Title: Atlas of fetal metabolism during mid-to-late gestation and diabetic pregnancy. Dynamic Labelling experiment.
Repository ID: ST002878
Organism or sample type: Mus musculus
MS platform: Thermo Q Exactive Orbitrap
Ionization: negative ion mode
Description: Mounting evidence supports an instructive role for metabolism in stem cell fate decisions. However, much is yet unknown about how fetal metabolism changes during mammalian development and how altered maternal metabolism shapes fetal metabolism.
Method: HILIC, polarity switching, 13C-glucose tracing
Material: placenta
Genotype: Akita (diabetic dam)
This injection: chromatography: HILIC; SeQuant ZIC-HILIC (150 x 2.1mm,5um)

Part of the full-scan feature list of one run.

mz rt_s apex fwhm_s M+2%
277.032 528 1.6e5 13 -
117.018 528 1.5e5 20 -
125.023 528 1.2e5 13 -
221.011 528 1.2e5 17 -
282.033 528 1.2e5 13 -
75.007 528 1.1e5 37 -
360.010 528 1.1e5 17 -
215.032 528 1.1e5 13 -
228.995 528 1.1e5 27 -
320.996 528 1.0e5 13 -
228.048 528 1.0e5 13 -
99.007 528 9.6e4 17 -
141.018 528 8.4e4 13 -
241.029 528 8.1e4 13 -
444.090 528 7.9e4 17 -
293.046 528 7.5e4 17 -
157.010 528 6.7e4 27 -
159.028 528 6.3e4 17 -
177.039 528 5.9e4 13 -
526.064 528 5.9e4 17 -
205.051 528 5.8e4 17 -
219.047 528 5.4e4 13 -
342.977 528 5.1e4 13 -
302.985 528 3.8e4 13 -
144.044 528 3.5e4 112 -
83.012 528 2.8e4 31 -
338.988 528 2.5e4 17 -
126.904 528 1.4e4 132 -
319.042 531 1.6e5 27 -
601.136 531 1.5e5 27 -
152.985 531 9.4e4 17 -
140.070 531 6.9e4 85 -
143.033 531 5.6e4 27 -
605.191 531 5.2e4 24 -
97.028 531 4.0e4 24 -
421.074 531 3.1e4 17 -
239.003 531 3.0e4 17 -
388.964 531 2.9e4 17 -
331.071 531 2.6e4 47 -
310.987 531 2.5e4 14 -
644.178 531 2.2e4 20 -
170.100 531 2.1e4 71 -
119.033 531 1.9e4 20 -
184.061 531 1.4e4 58 -
289.115 534 2.1e5 17 -
383.118 534 1.9e5 27 -
168.989 534 1.9e5 17 -
152.001 534 1.5e5 30 -
405.100 534 1.5e5 24 -
535.035 534 1.5e5 20 -
425.128 534 1.1e5 27 -
221.065 534 1.1e5 27 -
262.993 534 9.0e4 17 -
443.139 534 6.0e4 31 -
271.104 534 5.0e4 14 -
281.087 534 4.6e4 27 -
263.076 534 2.6e4 24 -
171.999 534 2.6e4 24 -
199.060 534 1.9e4 85 -
145.013 534 1.8e4 48 -
229.071 534 1.7e4 55 -
236.104 534 1.6e4 24 -
307.994 534 1.2e4 31 -
111.019 538 1.8e5 21 -
522.040 538 1.7e5 17 -
609.009 538 1.4e5 17 -
453.019 538 1.4e5 17 -
285.029 538 9.5e4 17 -
402.079 538 9.1e4 17 -
706.986 538 8.6e4 17 -
685.004 538 8.2e4 17 -
283.524 538 6.7e4 17 -
590.037 538 4.4e4 14 -
603.002 538 4.3e4 17 -
728.969 538 4.1e4 17 -
216.980 538 4.1e4 17 -
259.012 538 3.4e4 34 -
196.928 538 2.6e4 78 -
151.050 538 1.7e4 61 -
192.022 538 1.7e4 34 -
296.007 541 2.1e5 34 -
469.043 541 1.1e5 14 -
304.060 541 9.0e4 17 -
224.915 541 7.3e4 78 -
593.048 541 6.1e4 17 -
630.991 541 5.6e4 17 -
272.088 541 4.9e4 31 -
258.903 541 1.9e4 45 -
232.924 545 2.1e5 17 -
536.067 545 1.5e5 17 -
203.103 545 1.1e5 14 -
258.991 545 6.4e4 17 -
264.908 545 3.1e4 65 -
288.908 545 2.4e4 14 -
411.088 545 2.4e4 38 -
300.884 545 1.9e4 14 -
343.063 545 1.6e4 21 -
267.957 545 1.5e4 17 -
208.933 548 1.0e5 17 -
384.031 548 9.4e4 17 -
175.024 548 7.6e4 21 -
200.985 548 3.9e4 21 -
406.013 548 3.2e4 14 -
156.943 548 3.0e4 17 -
198.935 548 2.9e4 75 -
137.034 548 2.5e4 38 -
263.041 548 2.1e4 34 -
132.866 548 1.6e4 34 -
378.980 552 4.3e4 17 -
160.961 552 3.8e4 13 -
212.954 552 3.3e4 13 -
259.033 552 3.0e4 14 -
118.997 552 2.3e4 20 -
259.007 552 2.0e4 20 -
221.081 552 1.3e4 45 -
209.029 555 1.4e5 24 -
199.000 555 1.4e5 17 -
414.976 555 1.2e5 13 -
349.053 555 1.0e5 24 -
300.978 555 6.2e4 13 -
356.998 555 5.9e4 13 -
138.979 555 5.2e4 17 -
168.980 555 4.2e4 20 -
140.985 555 2.0e4 51 -
277.183 555 1.8e4 41 -
131.070 555 1.5e4 41 -
94.028 555 1.3e4 71 -
182.987 555 1.3e4 34 -
141.054 555 1.3e4 34 -
139.006 558 1.5e5 44 -
346.055 558 1.4e5 20 -
252.923 558 1.4e5 17 -
625.946 558 1.2e5 17 -
571.932 558 1.2e5 17 -
312.890 558 1.0e5 17 -
291.083 558 9.8e4 10 -
647.927 558 9.7e4 17 -
543.942 558 8.6e4 14 -
158.924 558 8.5e4 14 -
669.909 558 7.2e4 17 -
298.023 558 7.2e4 14 -
565.953 558 7.1e4 14 -
103.002 558 6.2e4 20 -
323.028 558 6.1e4 17 -
593.914 558 5.8e4 17 -
424.976 558 5.6e4 17 -
565.924 558 5.4e4 14 -
78.955 558 4.9e4 17 -
254.912 558 4.7e4 13 -
265.147 558 4.5e4 47 -
294.879 558 4.4e4 17 -
330.901 558 3.7e4 13 -
126.498 558 3.6e4 14 -
339.199 558 3.3e4 742 -
390.980 558 3.3e4 20 -
691.891 558 3.1e4 14 -
235.912 558 2.7e4 14 -
739.057 558 2.3e4 14 -
587.906 558 2.1e4 14 -
136.990 558 2.0e4 96 -
124.990 558 1.9e4 78 -
291.199 558 1.7e4 27 -
190.072 558 1.7e4 31 -
149.008 558 1.7e4 17 -
314.886 558 1.3e4 31 -
240.142 558 1.2e4 34 -
271.999 562 7.3e4 13 -
308.977 562 6.6e4 13 -
211.000 562 4.8e4 20 -
763.189 562 3.6e4 24 -
208.097 562 1.2e4 27 -
102.055 565 2.0e5 17 -
190.035 565 1.8e5 17 -
288.083 565 3.6e4 17 -
243.061 565 3.1e4 14 -
136.963 565 2.6e4 40 -
304.900 565 2.4e4 45 -
208.933 569 1.5e5 21 -
687.195 569 1.0e5 24 -
286.911 569 7.3e4 21 -
210.931 569 6.1e4 41 -
73.914 569 5.4e4 21 -
545.171 569 4.5e4 24 -
567.152 569 4.3e4 24 -
589.134 569 3.7e4 21 -
587.181 569 3.6e4 24 -
288.908 569 3.2e4 14 -
310.877 569 2.9e4 55 -
310.901 569 2.7e4 17 -
298.913 569 2.1e4 41 -
215.046 569 2.0e4 62 -
350.869 569 1.9e4 14 -
991.487 569 1.8e4 14 -
709.176 569 1.7e4 14 -
221.066 569 1.6e4 17 -
268.901 569 1.6e4 14 -
312.913 569 1.6e4 14 -
360.887 569 1.3e4 14 -
215.092 569 1.3e4 14 -
228.931 572 1.8e5 45 -
